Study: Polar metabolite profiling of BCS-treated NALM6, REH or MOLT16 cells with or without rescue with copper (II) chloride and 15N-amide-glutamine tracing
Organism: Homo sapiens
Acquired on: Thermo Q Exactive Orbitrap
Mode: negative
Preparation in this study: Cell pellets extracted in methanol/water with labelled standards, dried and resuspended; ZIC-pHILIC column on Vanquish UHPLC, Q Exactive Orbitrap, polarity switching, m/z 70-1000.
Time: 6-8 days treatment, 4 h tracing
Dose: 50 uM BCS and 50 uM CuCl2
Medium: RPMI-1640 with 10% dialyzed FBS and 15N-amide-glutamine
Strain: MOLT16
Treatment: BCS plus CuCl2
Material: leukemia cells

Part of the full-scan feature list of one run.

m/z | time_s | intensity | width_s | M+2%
140.983 | 263 | 1.8e7 | 29 | -
395.179 | 263 | 4.0e6 | 10 | -
257.956 | 263 | 3.5e6 | 17 | -
200.014 | 264 | 2.7e6 | 23 | -
176.985 | 264 | 2.4e6 | 14 | -
184.024 | 266 | 3.1e6 | 51 | -
382.966 | 267 | 3.1e6 | 10 | -
122.993 | 267 | 6.3e7 | 14 | -
106.997 | 267 | 5.2e6 | 6 | -
226.009 | 267 | 4.6e6 | 32 | -
257.952 | 267 | 2.6e6 | 7 | -
307.004 | 269 | 3.5e6 | 5 | -
112.989 | 272 | 3.9e6 | 42 | -
212.019 | 272 | 2.9e6 | 22 | -
129.021 | 272 | 2.6e6 | 19 | -
353.975 | 272 | 2.6e6 | 10 | -
87.997 | 273 | 3.8e6 | 10 | -
175.487 | 273 | 3.1e6 | 25 | -
138.993 | 273 | 3.1e6 | 10 | -
261.975 | 273 | 2.7e6 | 6 | -
241.975 | 273 | 2.7e6 | 9 | -
173.008 | 273 | 2.5e6 | 7 | -
394.763 | 274 | 3.3e6 | 7 | -
124.996 | 275 | 1.5e7 | 111 | -
225.998 | 275 | 4.2e6 | 60 | -
257.875 | 276 | 1.0e7 | 5 | -
301.012 | 276 | 7.3e6 | 91 | -
214.996 | 276 | 3.8e6 | 48 | -
207.983 | 276 | 3.3e6 | 65 | -
202.988 | 276 | 3.1e6 | 41 | -
188.985 | 276 | 2.6e6 | 43 | -
257.971 | 278 | 2.1e7 | 100 | -
106.997 | 278 | 5.9e6 | 7 | -
394.752 | 278 | 4.7e6 | 10 | -
197.978 | 278 | 3.8e6 | 42 | -
257.870 | 279 | 9.5e6 | 11 | -
822.911 | 279 | 3.2e6 | 6 | -
245.972 | 280 | 2.0e7 | 3 | -
277.944 | 280 | 1.5e7 | 4 | -
641.945 | 280 | 8.0e6 | 4 | -
625.950 | 280 | 5.6e6 | 5 | -
335.017 | 280 | 4.7e6 | 13 | -
492.933 | 280 | 4.6e6 | 6 | -
87.997 | 280 | 3.9e6 | 10 | -
164.990 | 282 | 5.8e6 | 212 | -
138.982 | 282 | 3.0e6 | 9 | -
205.975 | 282 | 2.9e6 | 46 | -
257.956 | 282 | 2.7e6 | 3 | -
189.980 | 282 | 2.4e6 | 42 | -
245.972 | 283 | 4.5e6 | 4 | -
277.990 | 283 | 2.6e6 | 9 | -
227.006 | 285 | 2.3e7 | 105 | -
258.095 | 285 | 9.0e6 | 3 | -
259.971 | 285 | 3.2e6 | 13 | -
395.008 | 285 | 2.8e6 | 32 | -
168.047 | 285 | 2.4e6 | 9 | -
139.025 | 285 | 2.4e6 | 38 | -
172.024 | 286 | 1.4e7 | 101 | -
257.872 | 286 | 1.2e7 | 20 | -
215.988 | 286 | 3.0e6 | 6 | -
243.986 | 286 | 3.0e6 | 6 | -
364.991 | 288 | 3.0e6 | 4 | -
154.998 | 288 | 2.7e6 | 10 | -
135.058 | 288 | 2.6e6 | 6 | -
307.004 | 290 | 3.6e6 | 18 | -
138.991 | 291 | 5.1e6 | 9 | -
306.967 | 291 | 3.8e6 | 10 | -
394.757 | 292 | 6.4e6 | 13 | -
395.181 | 292 | 4.0e6 | 9 | -
140.983 | 292 | 2.3e7 | 26 | -
394.924 | 292 | 3.0e6 | 6 | -
395.995 | 292 | 2.7e6 | 11 | -
196.980 | 293 | 3.6e7 | 110 | -
226.010 | 293 | 7.0e6 | 75 | -
212.985 | 293 | 6.8e6 | 107 | -
87.997 | 293 | 5.6e6 | 9 | -
154.997 | 293 | 3.1e6 | 12 | -
307.004 | 295 | 4.3e6 | 9 | -
138.993 | 295 | 4.1e6 | 14 | -
229.999 | 295 | 2.5e6 | 7 | -
257.952 | 295 | 2.4e6 | 10 | -
110.993 | 296 | 6.9e7 | 48 | -
201.993 | 296 | 9.0e6 | 104 | -
94.996 | 296 | 5.2e6 | 59 | -
277.944 | 296 | 3.8e6 | 4 | -
625.949 | 296 | 2.9e6 | 6 | -
151.982 | 298 | 1.0e7 | 67 | -
258.008 | 298 | 4.3e6 | 13 | -
155.978 | 298 | 2.4e6 | 13 | -
197.978 | 301 | 3.4e6 | 7 | -
188.985 | 301 | 2.9e6 | 25 | -
394.753 | 302 | 5.0e6 | 6 | -
235.978 | 302 | 2.9e6 | 46 | -
257.993 | 302 | 1.8e7 | 9 | -
177.980 | 302 | 5.0e6 | 96 | -
138.993 | 302 | 4.0e6 | 7 | -
307.003 | 302 | 3.2e6 | 9 | -
305.979 | 302 | 2.7e6 | 7 | -
138.944 | 302 | 2.7e6 | 23 | -
205.988 | 304 | 2.6e7 | 107 | -
